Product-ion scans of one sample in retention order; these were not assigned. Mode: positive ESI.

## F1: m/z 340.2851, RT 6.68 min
55.055 29
57.071 27
60.045 100
67.055 27
69.071 68
81.071 50
83.086 68
95.086 50
97.102 47
109.102 33
142.159 36
280.264 33
298.274 74
340.285 29

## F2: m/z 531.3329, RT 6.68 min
67.055 2
69.071 2
81.071 4
95.086 3
117.034 2
145.029 33
177.055 100
178.058 6

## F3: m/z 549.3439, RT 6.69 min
63.980 2
63.983 13
67.055 4
69.071 3
81.070 4
95.086 3
145.028 33
177.055 100
178.057 6

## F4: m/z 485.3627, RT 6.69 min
57.071 25
69.071 82
81.070 38
83.086 40
95.086 34
97.102 20
109.101 28
165.091 27
175.076 27
177.091 80
189.091 28
193.086 67
203.107 46
205.086 100

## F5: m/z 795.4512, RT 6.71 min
476.288 10
477.230 9
491.211 15
521.221 13
534.277 14
541.263 18
559.274 45
562.359 8
577.285 100
578.287 15
609.326 19
641.317 8
709.382 14
777.442 25

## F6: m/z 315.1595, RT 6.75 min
95.086 2
171.081 3
185.096 7
187.075 6
199.075 12
212.083 3
213.091 100
214.094 7
255.138 50
256.141 4
283.132 6

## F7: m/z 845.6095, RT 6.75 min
86.097 5
226.180 12
375.261 8
392.288 8
446.335 7
492.341 25
493.338 12
517.372 15
557.440 26
601.430 74
602.433 15
672.503 7
718.509 100
719.512 26

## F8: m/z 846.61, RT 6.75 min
226.180 24
375.261 12
392.289 14
446.335 11
492.341 32
493.340 25
517.373 19
557.440 32
558.443 17
601.430 93
602.433 53
718.509 100
719.512 80
720.514 13

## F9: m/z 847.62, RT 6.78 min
86.097 9
226.181 14
492.341 16
493.344 27
494.343 12
518.377 13
557.441 10
558.444 25
601.431 30
602.434 76
603.437 26
718.510 19
719.513 100
720.516 48

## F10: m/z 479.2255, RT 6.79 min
57.071 4
95.050 3
105.034 100
106.037 8
139.021 9
153.037 4
195.084 22
245.063 11
301.126 3

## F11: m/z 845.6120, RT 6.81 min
226.181 11
248.164 5
375.264 7
392.289 11
446.339 7
492.343 27
493.341 14
517.374 12
557.443 23
601.433 67
602.436 14
672.507 6
718.512 100
719.515 25

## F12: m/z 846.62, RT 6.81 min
226.181 18
375.263 10
392.290 14
446.337 10
492.343 38
493.343 27
517.375 16
557.443 23
558.446 16
601.433 83
602.436 46
718.512 100
719.515 79
720.517 10

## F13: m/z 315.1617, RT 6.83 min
95.087 3
109.102 3
171.082 4
185.097 6
187.077 5
199.077 12
199.150 2
212.085 3
213.093 100
214.096 8
255.140 54
256.143 6
269.228 11
283.135 6

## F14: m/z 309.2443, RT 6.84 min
67.055 76
69.071 66
71.086 35
79.055 48
81.034 49
81.071 87
93.071 70
95.050 59
95.086 49
105.071 31
107.086 56
109.102 42
133.102 36
151.112 100

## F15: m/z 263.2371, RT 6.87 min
67.055 69
69.070 22
81.070 100
83.086 22
93.070 26
95.086 98
107.086 19
109.101 58
121.101 22
123.117 28
133.101 21
147.117 16
245.226 20
263.237 21

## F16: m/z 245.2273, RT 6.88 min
67.055 44
81.071 64
91.055 35
93.071 48
95.086 73
107.086 46
119.086 48
121.102 71
133.102 87
147.117 60
161.133 87
163.149 50
175.149 52
245.227 100

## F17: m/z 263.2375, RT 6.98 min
57.071 15
67.055 66
69.071 22
81.071 100
83.086 20
93.071 22
95.086 97
107.086 17
109.102 57
121.102 21
123.117 26
133.102 20
245.227 20
263.237 22

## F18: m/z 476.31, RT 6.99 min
117.034 3
145.029 47
146.032 7
177.055 100
178.059 17

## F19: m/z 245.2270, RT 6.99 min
67.055 37
81.071 56
93.071 42
95.086 70
107.086 43
119.086 43
121.102 70
133.102 75
147.117 54
149.133 31
161.133 81
163.149 43
175.149 49
245.227 100

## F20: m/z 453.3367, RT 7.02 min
81.070 42
83.050 100
95.086 68
107.086 64
109.101 70
119.086 50
121.101 84
123.117 34
133.101 39
135.117 44
145.102 40
149.133 38
175.148 35
201.164 40

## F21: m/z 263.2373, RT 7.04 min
57.071 20
67.055 64
69.071 20
81.070 94
83.086 21
93.070 23
95.086 100
107.086 21
109.101 60
121.101 27
123.117 23
133.101 22
245.226 22
263.237 22

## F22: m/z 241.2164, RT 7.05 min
55.055 34
57.071 69
69.071 100
71.086 41
81.071 52
83.086 79
95.086 54
97.065 27
97.102 46
107.086 37
109.102 32
121.101 34
135.117 43
149.133 27

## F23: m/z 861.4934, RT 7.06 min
165.127 48
167.070 59
201.091 30
205.086 32
225.127 29
243.138 100
255.101 85
257.153 25
271.133 35
272.177 41
285.149 29
407.222 52
421.200 50
543.309 29

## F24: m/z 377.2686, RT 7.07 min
67.055 78
69.071 48
79.055 67
81.070 100
89.060 39
93.070 100
95.086 88
107.086 71
109.101 45
119.086 34
121.101 65
135.117 72
149.132 41
261.221 33

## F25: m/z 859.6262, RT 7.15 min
86.097 8
226.181 15
353.280 5
375.262 9
446.336 14
492.342 100
493.345 16
505.373 68
506.377 11
517.372 7
557.442 12
601.430 36
602.433 7
619.442 14

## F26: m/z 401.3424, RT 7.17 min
60.045 8
69.071 19
81.071 16
83.086 8
95.086 20
97.065 100
107.086 9
109.065 96
109.102 14
123.081 10
123.117 8
147.117 8
283.264 15
383.332 9

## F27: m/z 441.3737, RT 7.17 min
81.071 54
95.086 100
107.086 41
109.102 76
119.086 36
121.102 63
123.117 44
133.102 47
135.117 67
137.133 28
147.117 48
149.133 33
161.133 43
203.180 39

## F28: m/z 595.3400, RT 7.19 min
86.097 6
116.973 6
204.033 7
229.038 13
466.203 18
481.227 14
482.235 100
483.239 15
496.250 15
497.259 7
498.266 17
509.259 20
511.275 11
571.331 8

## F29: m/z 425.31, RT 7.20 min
57.071 18
69.071 100
81.071 24
83.086 47
95.086 34
107.086 24
109.102 22
121.102 22
165.092 22
175.149 15
189.092 46
213.129 17
231.139 44
407.297 32

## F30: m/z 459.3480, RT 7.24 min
69.071 24
81.071 19
83.086 13
93.070 9
95.086 21
97.102 12
107.086 10
109.102 14
121.102 13
149.096 10
165.091 100
177.091 10
191.107 11
205.123 15

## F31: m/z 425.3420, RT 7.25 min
67.055 5
69.071 19
81.071 17
83.086 9
95.086 18
107.086 6
109.102 15
121.102 7
123.117 7
135.117 6
165.092 100
189.092 6
203.107 6
205.123 5

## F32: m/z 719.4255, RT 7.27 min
94.027 1
163.048 1
301.180 1
344.221 1
370.200 7
371.205 1
441.237 20
442.241 2
663.363 1
719.426 100

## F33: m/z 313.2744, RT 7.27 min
55.055 10
57.034 28
57.071 100
67.055 14
69.071 16
71.086 69
81.071 23
83.086 19
85.102 44
89.060 7
95.086 33
97.102 12
109.102 17
313.274 10

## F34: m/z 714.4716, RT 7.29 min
72.045 3
89.060 2
107.050 4
141.066 16
149.060 3
159.077 100
160.081 7
219.175 3
307.130 46
308.133 10
325.140 4
363.193 2
455.184 3

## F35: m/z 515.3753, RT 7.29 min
95.086 28
119.086 31
133.102 27
135.117 32
147.117 33
149.133 25
187.149 36
189.165 98
201.165 76
203.180 43
205.160 39
373.275 28
399.291 26
469.369 100

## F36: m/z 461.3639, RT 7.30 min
57.071 44
69.071 80
71.086 34
81.071 77
83.086 72
95.086 100
97.102 51
109.102 72
137.060 53
139.076 50
151.075 34
165.055 43
167.070 47
177.091 71

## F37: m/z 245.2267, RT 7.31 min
95.086 48
107.086 30
109.102 40
121.101 33
123.117 30
133.101 32
135.117 31
147.117 34
149.133 46
161.133 39
163.148 39
175.148 49
189.164 49
245.227 100

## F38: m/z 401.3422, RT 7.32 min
69.071 24
81.071 27
83.050 9
95.086 33
97.065 100
107.086 11
109.065 96
109.102 22
121.102 10
123.081 11
123.117 10
149.096 13
163.112 12
165.091 62

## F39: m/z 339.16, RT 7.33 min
132.996 17
159.011 25
167.017 17
169.032 22
171.012 25
172.991 47
173.027 19
176.986 59
187.006 46
189.006 22
191.001 100
201.022 21
205.017 24
227.037 22

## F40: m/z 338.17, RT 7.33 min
131.001 23
157.016 26
167.037 21
169.017 21
170.996 43
171.032 19
174.991 64
176.986 20
185.012 48
189.006 100
191.002 34
199.027 25
203.022 22
225.043 19

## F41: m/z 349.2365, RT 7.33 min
61.006 4
69.071 4
81.071 5
95.086 7
107.086 4
109.102 4
195.100 24
209.117 9
235.131 100
249.147 26
272.253 4
349.236 97

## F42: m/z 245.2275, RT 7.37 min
81.071 47
93.071 33
95.086 58
105.071 35
107.086 39
109.102 30
119.086 53
121.102 44
133.102 75
147.117 63
149.133 33
161.133 68
175.149 51
245.227 100

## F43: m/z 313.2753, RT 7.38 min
55.055 9
57.035 32
57.071 100
67.055 14
69.071 17
71.087 76
81.071 24
83.087 21
85.102 40
89.061 7
95.086 38
97.102 10
109.102 17
313.276 12

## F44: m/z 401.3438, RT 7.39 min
64.052 7
69.071 23
81.071 18
83.050 8
95.086 18
97.066 94
107.086 8
109.066 100
109.102 12
121.102 7
123.081 11
123.117 7
135.117 8
283.264 13

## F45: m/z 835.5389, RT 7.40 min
325.143 22
364.204 8
368.161 9
377.211 28
433.237 10
435.217 11
449.233 24
450.240 100
451.246 16
755.524 15
773.537 37
774.542 11
791.548 65
792.552 21

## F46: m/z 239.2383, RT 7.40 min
55.055 14
57.071 100
67.055 31
69.071 20
71.087 64
81.071 37
83.087 21
85.066 3
85.102 25
95.086 54
96.090 3
97.102 9
109.102 19
123.118 4

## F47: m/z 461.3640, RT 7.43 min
57.071 49
69.071 85
81.071 73
83.086 64
95.086 100
97.102 43
109.102 69
123.117 34
137.060 60
139.076 62
151.076 35
167.071 37
177.092 77
179.071 39

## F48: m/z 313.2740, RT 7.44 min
55.055 10
57.034 31
57.071 100
67.055 15
69.071 17
71.086 70
81.071 23
83.086 20
85.102 44
95.086 35
97.102 11
109.102 15
123.117 7
313.275 10

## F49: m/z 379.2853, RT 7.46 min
55.055 16
67.055 79
69.071 27
79.055 16
81.071 100
83.086 19
93.071 24
95.086 89
97.102 10
107.086 16
109.102 42
121.102 16
123.117 18
133.102 10

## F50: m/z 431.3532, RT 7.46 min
57.071 46
69.071 67
71.086 34
81.071 87
83.086 51
95.086 100
97.102 36
107.086 33
109.102 75
121.102 33
123.117 43
135.117 29
151.076 47
311.295 36

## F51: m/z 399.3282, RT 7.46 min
81.071 12
83.050 6
95.086 11
97.066 93
107.086 7
109.065 100
109.102 12
121.102 9
123.081 9
127.112 8
133.102 7
135.117 9
147.117 6
159.117 6

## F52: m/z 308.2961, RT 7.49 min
55.055 15
67.055 9
69.071 24
72.045 100
81.071 17
83.086 15
95.086 17
97.102 7
109.102 11
114.092 17
128.107 14
142.123 12
156.139 7
308.295 15

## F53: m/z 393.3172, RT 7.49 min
57.071 29
69.071 100
81.071 38
83.086 39
93.071 22
95.086 44
107.086 26
109.102 37
119.086 17
157.102 22
251.180 27
335.275 18
375.305 20
393.315 32

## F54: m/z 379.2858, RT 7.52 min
55.055 18
57.071 13
67.055 72
69.071 29
79.055 20
81.071 100
83.087 20
93.071 24
95.087 96
97.102 13
107.087 21
109.102 46
121.102 19
123.118 19

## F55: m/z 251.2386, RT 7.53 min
55.055 46
57.071 34
67.055 45
69.071 100
81.071 87
83.087 94
93.071 30
95.087 95
97.102 82
107.087 34
109.102 45
121.102 58
135.118 56
149.134 36

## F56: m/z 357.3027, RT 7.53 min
57.071 29
67.056 35
69.071 53
71.087 23
81.071 54
83.087 60
93.071 28
95.087 66
97.103 37
107.087 39
109.103 43
121.103 100
135.118 61
149.134 26

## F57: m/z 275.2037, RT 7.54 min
93.071 18
95.087 20
107.087 44
109.103 28
119.087 9
121.103 100
133.103 8
135.118 18
159.119 21
167.109 10
173.134 27
205.125 14
229.198 80
275.203 25

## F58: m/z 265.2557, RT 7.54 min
55.056 42
57.071 33
67.056 52
69.071 100
81.071 79
83.087 87
93.071 36
95.087 87
97.103 63
107.087 34
109.103 46
121.103 69
135.118 57
149.134 26

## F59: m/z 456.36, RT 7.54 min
81.071 22
93.071 18
95.087 46
107.087 38
109.103 44
119.087 18
121.103 100
123.118 19
133.103 25
135.118 30
147.119 24
161.134 21
175.150 56
229.198 17

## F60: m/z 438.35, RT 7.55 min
81.071 62
95.087 100
107.087 50
109.103 59
121.103 78
123.118 44
133.103 36
135.118 44
137.134 53
159.119 32
161.134 31
175.150 38
177.166 72
201.166 31

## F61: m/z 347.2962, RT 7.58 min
57.071 8
67.055 10
69.071 100
81.071 20
83.086 7
89.061 7
93.071 12
95.086 23
107.086 15
109.102 12
121.102 15
135.117 11
149.133 8
167.071 8

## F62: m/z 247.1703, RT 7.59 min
55.055 13
93.071 18
95.086 26
105.071 16
107.086 35
119.086 38
121.102 21
131.086 16
133.102 66
145.102 28
159.117 40
173.133 19
177.092 45
201.165 100

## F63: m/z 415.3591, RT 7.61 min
55.055 11
57.071 9
69.071 28
81.071 13
83.050 9
83.086 16
95.086 16
97.065 100
97.102 17
109.065 88
109.102 11
121.102 8
123.081 9
135.117 8

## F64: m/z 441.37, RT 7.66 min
69.071 32
81.071 73
82.074 18
83.087 21
95.087 100
96.090 28
107.087 25
109.102 55
119.087 17
121.102 28
123.118 42
135.118 25
137.134 58
138.137 35

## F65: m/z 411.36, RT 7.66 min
57.071 28
69.071 100
81.071 44
83.087 40
95.087 43
107.087 23
109.102 29
121.102 23
133.102 26
147.118 22
159.118 34
161.134 24
285.182 41
393.355 26

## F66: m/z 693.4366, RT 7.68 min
186.065 17
305.282 16
467.350 3
468.358 100
469.362 14

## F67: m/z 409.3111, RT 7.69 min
57.071 20
69.071 100
81.071 32
83.086 38
95.086 40
107.086 23
109.102 31
121.101 22
135.117 19
149.133 17
173.097 30
191.107 19
267.175 49
284.178 36

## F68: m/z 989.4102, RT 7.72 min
653.266 5
671.283 20
672.284 12
675.253 21
676.254 10
707.280 60
708.283 34
709.292 5
889.327 4
921.343 7
922.352 6
957.380 17
958.383 19
989.407 100

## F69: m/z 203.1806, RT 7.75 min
55.055 7
69.071 8
81.071 11
95.086 42
105.071 25
107.086 22
109.102 27
119.086 46
121.102 15
133.102 66
147.118 65
161.133 31
175.149 10
203.181 100

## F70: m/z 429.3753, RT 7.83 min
57.071 10
69.071 30
71.087 13
81.071 13
83.086 19
95.087 15
97.066 100
107.087 9
109.066 83
109.102 13
121.102 10
123.081 10
253.196 9
271.207 14

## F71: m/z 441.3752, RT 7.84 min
57.071 43
69.071 67
81.071 58
83.087 52
95.086 100
107.086 47
109.102 74
119.086 39
121.102 64
123.118 46
133.102 44
135.118 70
147.118 37
149.133 56

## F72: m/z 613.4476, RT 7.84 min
67.056 9
71.087 11
81.071 14
89.061 27
95.087 14
109.103 9
133.088 11
283.266 10
284.270 10
317.212 100
319.227 16
335.223 17
337.238 16
613.447 55

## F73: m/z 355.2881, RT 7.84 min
55.056 10
57.071 100
67.056 20
69.071 16
71.087 83
81.071 35
83.087 26
85.103 54
95.087 51
97.103 15
109.103 26
123.118 8
137.134 4
355.286 9

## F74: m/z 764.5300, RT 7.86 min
81.071 5
95.087 4
109.102 4
151.076 8
164.084 11
165.092 100
177.092 7
189.092 4
191.108 6
203.108 17
204.115 5
205.123 11
217.124 6
442.347 8

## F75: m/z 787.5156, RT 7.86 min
64.052 4
184.074 15
321.277 11
327.158 5
483.346 100
484.350 16

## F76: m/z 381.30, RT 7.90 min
55.055 41
57.071 53
67.055 62
69.071 88
71.086 39
81.071 100
83.086 80
93.071 33
95.086 100
97.102 54
107.086 29
109.102 49
121.102 48
135.118 38

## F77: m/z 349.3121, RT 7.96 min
55.055 4
57.071 3
67.055 12
69.071 100
71.086 2
81.071 24
83.086 7
95.086 31
97.102 4
109.102 20
121.102 3
123.118 8
135.118 3
137.133 3

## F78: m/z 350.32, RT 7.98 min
55.056 5
57.071 4
67.056 16
69.071 100
70.075 8
81.071 26
83.087 6
93.071 4
95.087 34
96.090 4
97.103 4
107.087 4
109.103 21
123.119 9

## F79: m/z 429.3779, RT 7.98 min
55.056 12
57.071 13
69.071 43
71.087 12
81.071 16
83.087 32
95.087 19
97.066 100
97.103 14
107.087 11
109.066 79
109.103 15
121.103 12
311.298 18

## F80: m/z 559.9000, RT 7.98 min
57.071 39
69.071 20
71.087 34
81.071 13
83.087 14
85.103 19
89.061 100
93.072 13
95.087 16
97.103 13
133.087 30
177.114 12
253.125 43
267.141 23

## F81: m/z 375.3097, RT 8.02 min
57.071 14
69.071 100
83.087 21
157.103 18
195.119 12
197.135 7
209.135 17
211.151 10
223.151 17
235.151 18
249.167 55
250.175 42
251.182 30
375.309 40

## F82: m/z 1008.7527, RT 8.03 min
71.087 26
73.030 2
73.066 10
83.087 4
85.103 18
87.046 18
89.061 100
97.103 5
117.093 7
131.072 2
133.088 22
177.114 3

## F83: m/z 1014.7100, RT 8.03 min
1013.709 96
1014.713 100

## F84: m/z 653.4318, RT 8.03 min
69.071 19
71.087 7
81.071 19
83.087 10
93.072 9
95.087 23
109.103 8
297.281 8
311.298 37
341.176 19
375.220 8
537.382 25
593.408 30
653.432 100

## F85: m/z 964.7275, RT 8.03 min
69.071 4
71.087 25
73.030 2
73.066 9
83.087 4
85.103 20
87.046 17
89.061 100
97.103 5
117.093 6
133.088 21
177.115 3

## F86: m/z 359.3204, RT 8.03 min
55.056 4
57.035 5
57.071 100
67.056 19
69.071 23
71.087 93
81.072 38
83.087 18
85.103 58
95.087 58
97.103 21
109.103 32
111.118 4
123.118 10

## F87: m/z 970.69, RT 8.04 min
969.680 100
970.683 100

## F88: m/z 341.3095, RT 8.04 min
55.056 9
57.035 30
57.071 100
67.056 15
69.071 17
71.087 80
81.071 23
83.087 17
85.103 47
95.087 33
97.103 13
109.103 15
123.118 7
341.310 9

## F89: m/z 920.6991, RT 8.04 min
69.071 5
71.087 27
73.066 10
83.087 5
85.103 19
87.046 16
89.061 100
97.103 4
117.092 5
133.087 23
177.114 3

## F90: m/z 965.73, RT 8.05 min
69.071 4
71.087 27
73.030 2
73.066 11
83.087 3
85.103 21
87.045 16
89.061 100
90.064 5
97.103 5
117.092 6
133.087 23
134.091 2
177.114 3

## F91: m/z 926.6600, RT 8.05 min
925.653 100
926.656 97

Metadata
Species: Euphorbiaceae
Acquired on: Q-Exactive Plus
Preparation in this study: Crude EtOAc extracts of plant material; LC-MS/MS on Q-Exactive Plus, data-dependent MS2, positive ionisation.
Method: Q-Exactive Plus, ddMS2, positive mode
Material: plant crude extract
Extract: ethyl acetate
Setting: New Caledonia
Data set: New Caledonian Euphorbiaceae part2
